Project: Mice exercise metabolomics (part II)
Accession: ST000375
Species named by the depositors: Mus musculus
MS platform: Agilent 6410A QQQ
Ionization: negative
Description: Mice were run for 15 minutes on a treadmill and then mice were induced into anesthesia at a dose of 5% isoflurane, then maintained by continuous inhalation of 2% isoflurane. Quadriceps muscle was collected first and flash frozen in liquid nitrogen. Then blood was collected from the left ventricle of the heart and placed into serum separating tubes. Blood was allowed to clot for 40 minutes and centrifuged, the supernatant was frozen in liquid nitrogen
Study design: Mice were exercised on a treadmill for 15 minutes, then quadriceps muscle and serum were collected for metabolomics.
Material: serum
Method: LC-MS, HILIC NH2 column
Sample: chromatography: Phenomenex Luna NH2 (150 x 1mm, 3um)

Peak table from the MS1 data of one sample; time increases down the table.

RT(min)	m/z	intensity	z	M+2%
19.08	219.848	9.1e2	-	-
19.08	332.922	8.0e2	-	-
19.10	310.907	1.6e3	-	-
19.10	209.936	1.5e3	-	-
19.10	299.825	9.6e2	-	-
19.10	256.238	8.2e2	-	-
19.11	195.813	1.8e3	-	-
19.11	292.893	1.7e3	-	-
19.11	136.938	1.6e3	-	-
19.11	364.892	1.5e3	-	-
19.11	396.865	1.4e3	-	-
19.11	255.825	1.1e3	-	-
19.11	297.826	1.0e3	-	-
19.11	196.907	9.9e2	-	-
19.11	325.022	7.5e2	-	-
19.13	312.910	2.6e3	1	45
19.13	433.298	1.1e3	-	-
19.15	233.928	2.3e3	-	-
19.15	287.917	1.8e3	-	-
19.15	272.887	1.1e3	-	-
19.15	311.914	8.3e2	-	-
19.16	487.284	1.9e3	-	-
19.16	162.840	1.4e3	-	-
19.16	199.806	1.3e3	-	-
19.16	461.275	9.8e2	-	-
19.16	335.906	8.2e2	-	-
19.18	635.356	8.3e2	1	-
19.18	461.268	8.1e2	-	-
19.18	259.923	7.8e2	-	-
19.20	257.929	8.7e2	-	-
19.20	116.965	7.7e2	-	-
19.20	505.280	7.4e2	-	-
19.21	478.883	1.7e3	1	-
19.21	173.958	1.0e3	-	-
19.25	359.007	7.7e2	-	-
19.26	348.929	1.6e3	-	-
19.26	324.935	1.4e3	-	-
19.28	426.905	1.3e3	-	-
19.28	361.038	1.3e3	-	-
19.30	188.959	2.8e3	-	-
19.30	356.941	2.6e3	-	-
19.30	358.908	2.4e3	-	-
19.30	278.937	2.2e3	-	-
19.30	227.945	2.1e3	-	-
19.30	316.952	1.5e3	-	-
19.30	138.982	1.1e3	-	-
19.30	525.023	1.0e3	1	-
19.30	270.949	9.5e2	-	-
19.30	59.016	8.3e2	-	-
19.30	910.050	8.3e2	1	-
19.31	454.894	1.5e3	-	-
19.33	149.970	1.7e3	-	-
19.33	171.140	9.2e2	-	-
19.35	433.300	9.9e2	-	-
19.35	229.019	7.2e2	-	-
19.36	375.051	8.9e2	-	-
19.36	228.942	8.5e2	-	-
19.38	324.931	1.9e3	-	-
19.38	382.898	1.3e3	-	-
19.38	115.077	7.7e2	-	-
19.38	496.897	7.4e2	-	-
19.40	210.935	2.8e3	-	-
19.40	312.913	2.3e3	-	-
19.40	478.887	1.5e3	-	-
19.40	418.921	1.2e3	-	-
19.40	199.809	7.5e2	-	-
19.40	255.829	7.4e2	-	-
19.40	260.924	7.4e2	-	-
19.40	257.823	7.2e2	-	-
19.41	117.021	1.5e3	-	-
19.41	233.928	1.5e3	-	-
19.41	396.863	1.0e3	-	-
19.41	249.038	9.5e2	-	-
19.41	256.237	9.4e2	-	-
19.41	314.906	9.1e2	-	-
19.41	287.918	9.1e2	-	-
19.43	361.041	8.8e2	-	-
19.43	310.915	8.6e2	-	-
19.43	285.103	7.5e2	-	-
19.45	154.996	1.2e3	-	-
19.45	147.032	8.3e2	-	-
19.45	501.263	7.2e2	-	-
19.46	293.998	1.8e3	-	-
19.46	129.023	1.3e3	-	-
19.48	340.943	2.4e3	1	-
19.48	374.971	1.0e3	-	-
19.48	469.989	9.0e2	-	-
19.50	262.967	2.6e3	-	-
19.50	134.051	2.0e3	-	-
19.50	877.012	1.8e3	1	-
19.50	607.974	1.8e3	-	-
19.50	347.059	9.8e2	-	-
19.50	296.999	7.1e2	-	-
19.51	505.986	2.8e3	-	-
19.51	323.936	1.9e3	-	-
19.51	294.001	1.8e3	-	-
19.51	525.982	1.5e3	-	-
19.51	897.015	1.5e3	-	-
19.51	612.014	1.4e3	-	-
19.51	511.987	1.3e3	-	-
19.51	891.005	1.2e3	-	-
19.51	328.050	1.2e3	-	-
19.51	563.966	1.1e3	-	-
19.51	529.000	1.0e3	-	-
19.51	594.007	1.0e3	-	-
19.51	685.952	9.7e2	-	-
19.51	246.955	7.9e2	-	-
19.51	507.969	7.6e2	-	-
19.53	659.952	1.4e3	-	-
19.53	296.000	1.0e3	-	-
19.53	467.981	9.2e2	-	-
19.53	499.952	7.4e2	-	-
19.55	371.975	1.9e3	-	-
19.55	450.951	1.3e3	-	-
19.55	295.995	1.0e3	-	-
19.56	176.050	9.1e2	-	-
19.56	444.911	8.5e2	-	-
19.58	111.014	1.4e3	-	-
19.60	234.921	2.8e3	-	-
19.60	229.013	9.1e2	-	-
19.61	433.296	1.0e3	-	-
19.61	260.922	9.1e2	-	-
19.61	261.059	7.6e2	-	-
19.61	193.045	7.4e2	-	-
19.63	248.974	2.0e3	-	-
19.63	197.042	1.6e3	-	-
19.63	173.958	1.3e3	-	-
19.63	115.077	1.0e3	-	-
19.65	209.937	1.3e3	-	-
19.66	195.813	2.1e3	-	-
19.66	136.941	2.0e3	-	-
19.66	214.916	1.7e3	-	-
19.66	503.278	1.6e3	-	-
19.66	337.900	9.3e2	-	-
19.66	440.873	7.1e2	-	-
19.68	247.046	2.6e3	-	-
19.68	157.126	1.4e3	-	-
19.68	173.961	1.3e3	-	-
19.68	325.020	8.0e2	-	-
19.70	487.285	2.0e3	1	-
19.70	162.842	1.7e3	-	-
19.70	366.891	1.2e3	-	-
19.70	378.994	8.9e2	-	-
19.71	160.845	1.6e3	-	-
19.71	297.824	1.1e3	-	-
19.71	338.897	8.7e2	-	-
19.71	208.076	7.4e2	-	-
19.73	310.906	1.8e3	-	-
19.73	314.909	1.6e3	-	-
19.73	332.918	1.0e3	-	-
19.73	117.023	8.7e2	-	-
19.75	312.910	2.7e3	-	-
19.75	209.940	1.6e3	-	-
19.75	196.906	1.5e3	-	-
19.75	257.821	1.2e3	-	-
19.78	397.539	2.4e3	-	-
19.78	214.918	1.3e3	-	-
19.78	257.928	1.3e3	-	-
19.78	255.825	1.2e3	-	-
19.78	440.879	1.1e3	-	-
19.78	285.101	8.1e2	-	-
19.78	299.825	7.3e2	-	-
19.80	796.083	1.1e3	-	-
19.80	325.022	7.6e2	-	-
19.81	330.921	2.2e3	-	-
19.81	219.849	7.8e2	-	-
19.81	276.934	7.7e2	-	-
19.83	247.044	2.7e3	-	-
19.83	287.915	1.9e3	-	-
19.83	489.277	1.2e3	-	-
19.83	337.899	1.2e3	-	-
19.85	364.892	2.3e3	-	-
19.85	396.867	1.9e3	1	-
19.85	259.924	1.0e3	-	-
19.85	313.910	1.0e3	-	-
19.85	635.360	8.6e2	-	-
19.85	290.909	7.4e2	-	-
19.86	366.893	1.2e3	-	-
19.86	477.267	9.1e2	-	-
19.86	299.823	8.9e2	-	-
19.88	275.020	1.9e3	-	-
19.88	261.062	9.1e2	-	-
19.90	171.144	8.5e2	-	-
19.90	256.244	7.8e2	-	-
19.90	403.011	7.8e2	-	-
19.90	414.880	7.4e2	-	-
19.93	472.030	1.2e3	-	-
19.93	337.904	9.8e2	-	-
19.95	743.059	1.9e3	1	-
19.96	335.906	1.2e3	-	-
19.96	620.022	8.2e2	-	-
19.98	558.065	1.7e3	-	-
19.98	418.929	1.6e3	-	-
19.98	478.889	9.6e2	-	-
19.98	373.976	9.3e2	-	-
19.98	276.938	8.5e2	-	-
20.00	719.126	1.7e3	1	-
20.00	198.957	1.1e3	-	-
20.00	332.918	7.6e2	-	-
20.00	352.857	7.3e2	-	-
20.01	700.967	2.5e3	1	-
20.01	424.954	1.9e3	-	-
20.01	476.935	1.4e3	-	-
20.01	262.964	1.4e3	-	-
20.01	115.078	9.0e2	-	-
20.01	293.999	8.8e2	-	-
20.01	614.877	7.6e2	-	-
20.03	678.985	2.6e3	1	-
20.03	96.972	2.4e3	-	-
20.03	226.945	2.4e3	-	-
20.03	156.940	2.2e3	-	-
20.03	536.902	2.1e3	-	-
20.03	241.013	1.8e3	-	-
20.03	418.924	1.8e3	-	-
20.03	366.988	1.5e3	-	-
20.03	138.983	1.5e3	-	-
20.03	259.025	1.2e3	-	-
20.03	502.930	1.1e3	-	-
20.03	442.965	8.2e2	-	-
20.03	484.922	7.3e2	-	-
20.05	292.893	2.4e3	-	-
20.05	241.016	1.9e3	-	-
20.05	376.947	1.7e3	-	-
20.05	438.951	1.4e3	-	-
20.05	158.927	1.4e3	-	-
20.05	371.977	1.2e3	-	-
20.05	352.862	9.1e2	-	-
20.05	111.011	8.1e2	-	-
20.06	174.956	1.5e3	-	-
20.06	148.966	1.3e3	-	-
20.06	450.950	9.6e2	-	-
20.06	285.098	7.3e2	-	-
20.08	229.013	1.2e3	-	-
20.08	261.059	8.3e2	-	-
20.10	283.265	1.4e3	-	-
20.10	173.957	1.2e3	-	-
20.10	141.018	7.2e2	-	-
20.11	249.037	1.1e3	-	-
20.11	872.113	1.1e3	-	-
20.11	171.140	8.7e2	-	-
20.13	424.561	2.5e3	2	-
20.13	197.811	2.3e3	-	-
20.13	199.807	1.5e3	-	-
20.13	310.903	1.4e3	-	-
20.13	176.048	1.1e3	-	-
20.13	489.277	1.1e3	-	-
20.13	143.110	9.9e2	-	-
20.13	313.909	7.9e2	-	-
20.15	136.939	2.0e3	-	-
20.15	338.897	7.3e2	-	-
20.16	257.925	1.2e3	-	-
20.16	160.843	1.2e3	-	-
20.16	418.917	8.1e2	-	-
20.18	248.975	1.6e3	-	-
20.18	474.845	1.3e3	-	-
20.18	259.924	8.3e2	-	-
20.20	194.910	2.7e3	-	-
20.20	272.886	1.7e3	-	-
20.20	311.910	1.1e3	-	-
20.20	276.935	8.1e2	-	-
20.21	197.043	8.7e2	-	-
20.21	384.968	7.6e2	-	-
20.23	340.943	1.6e3	-	-
20.23	226.944	1.5e3	-	-
20.23	366.936	1.4e3	-	-
20.23	262.965	7.4e2	-	-
20.25	782.016	1.2e3	-	-
20.25	323.936	9.1e2	-	-
20.26	479.973	1.7e3	-	-
20.26	792.106	1.3e3	1	-
20.26	485.984	1.1e3	-	-
20.26	623.969	8.9e2	-	-
20.28	545.993	1.8e3	-	-
20.28	490.538	1.7e3	-	-
20.28	541.984	1.2e3	-	-
20.28	249.038	9.4e2	-	-
20.28	363.051	7.6e2	-	-
20.30	512.020	1.5e3	-	-
20.30	520.522	1.0e3	-	-
20.30	741.095	9.0e2	-	-
20.30	909.001	8.7e2	-	-
20.31	424.008	2.7e3	-	-
20.31	929.052	1.9e3	1	18
20.31	890.067	1.7e3	-	-
20.31	383.054	1.5e3	-	-
20.31	529.532	1.1e3	-	-
20.31	814.119	9.5e2	-	-
20.31	243.489	8.5e2	-	-
20.33	407.548	2.1e3	-	-
20.33	346.057	1.7e3	-	-
20.33	234.699	1.5e3	-	-
20.33	868.069	1.2e3	1	42
20.33	742.076	1.1e3	-	-
20.33	494.532	9.5e2	-	-
20.33	491.043	8.1e2	-	-
20.33	404.737	7.5e2	-	-
20.35	336.029	2.7e3	-	-
20.35	461.057	2.4e3	-	-
20.35	687.026	1.6e3	-	-
20.35	1006.027	1.2e3	-	-
20.35	248.973	1.1e3	-	-
20.35	819.099	8.6e2	2	-
20.35	838.087	7.9e2	-	-
20.36	511.518	2.7e3	-	-
20.36	982.998	2.1e3	1	-
20.36	381.089	2.1e3	-	-
20.36	254.701	2.0e3	-	-
20.36	211.002	1.9e3	-	-
20.36	272.960	1.8e3	-	-
20.36	575.085	8.7e2	-	-
20.36	894.084	8.6e2	-	-
20.36	171.139	8.0e2	-	-
20.36	285.101	7.8e2	-	-
20.36	1033.984	7.4e2	-	-
20.36	1024.040	7.1e2	1	-
20.41	78.971	1.2e3	-	-
20.46	361.025	8.2e2	-	-
20.50	360.974	7.2e2	-	-
20.51	174.956	1.4e3	-	-
20.51	134.897	8.7e2	-	-
20.51	400.907	7.5e2	-	-
20.53	792.074	1.4e3	-	-
20.53	637.030	1.2e3	-	-
20.55	317.505	1.1e3	-	-
20.55	229.013	1.1e3	-	-
20.55	143.110	9.9e2	-	-
20.55	383.550	8.1e2	-	-
20.55	658.001	7.9e2	-	-
20.56	660.013	9.1e2	-	-
20.56	261.060	8.8e2	-	-
20.56	78.962	8.1e2	-	-
20.56	395.529	7.7e2	-	-
20.56	461.272	7.4e2	-	-
20.58	527.996	2.3e3	-	-
20.58	788.089	1.6e3	1	-
20.58	283.265	1.3e3	-	-
20.58	208.072	8.0e2	-	-
20.58	195.908	7.7e2	-	-
20.60	433.296	9.1e2	-	-
20.60	398.864	7.3e2	-	-
20.61	383.555	9.6e2	-	-
20.61	229.018	9.1e2	-	-
20.63	157.125	1.5e3	-	-
20.63	196.909	1.1e3	-	-
20.63	378.993	7.9e2	-	-
20.63	219.846	7.3e2	-	-
20.65	209.938	1.5e3	-	-
20.65	283.268	1.4e3	-	-
20.65	518.851	7.9e2	-	-
20.65	171.142	7.4e2	-	-
20.66	435.547	1.1e3	-	-
20.66	199.807	1.0e3	-	-
20.66	176.047	9.9e2	-	-
20.66	313.910	9.3e2	-	-
20.66	635.354	7.9e2	-	-
20.66	289.911	7.5e2	-	-
20.68	287.917	2.0e3	-	-
20.68	372.976	1.6e3	-	-
20.70	257.927	1.6e3	-	-
20.70	249.038	1.2e3	-	-
20.70	275.020	1.2e3	-	-
20.70	352.862	8.2e2	-	-
20.71	487.287	1.9e3	-	-
20.71	197.812	1.7e3	-	-
20.71	160.847	1.4e3	-	-
20.71	259.923	1.3e3	-	-
20.71	639.036	1.1e3	1	-
20.71	166.980	1.1e3	-	-
20.71	433.301	9.2e2	-	-
20.73	255.239	2.8e3	-	-
20.73	503.279	1.4e3	-	-
20.73	332.922	1.0e3	-	-
20.75	155.951	1.0e3	-	-
20.75	831.095	7.6e2	-	-
20.76	366.894	1.2e3	-	-
20.78	310.905	1.8e3	-	-
20.78	427.030	1.3e3	-	-
20.78	260.922	8.2e2	-	-
20.78	293.894	7.2e2	-	-
20.80	318.515	1.1e3	-	-
20.80	477.265	7.5e2	-	-
20.81	430.970	2.3e3	-	-
20.81	195.814	1.6e3	-	-
20.81	440.875	1.4e3	-	-
20.83	292.897	2.2e3	-	-
20.83	257.930	1.4e3	-	-
20.83	332.918	9.6e2	-	-
20.83	134.900	7.6e2	-	-
20.85	248.978	1.5e3	-	-
20.85	448.006	1.0e3	-	-
20.85	156.946	8.7e2	-	-
20.85	331.923	7.1e2	-	-
20.86	176.046	9.2e2	-	-
20.86	350.865	8.4e2	-	-
20.88	160.848	1.4e3	-	-
20.88	166.982	1.1e3	-	-
20.88	256.974	7.6e2	-	-
20.90	156.951	8.4e2	-	-
20.91	257.822	1.2e3	-	-
20.91	456.997	9.7e2	-	-
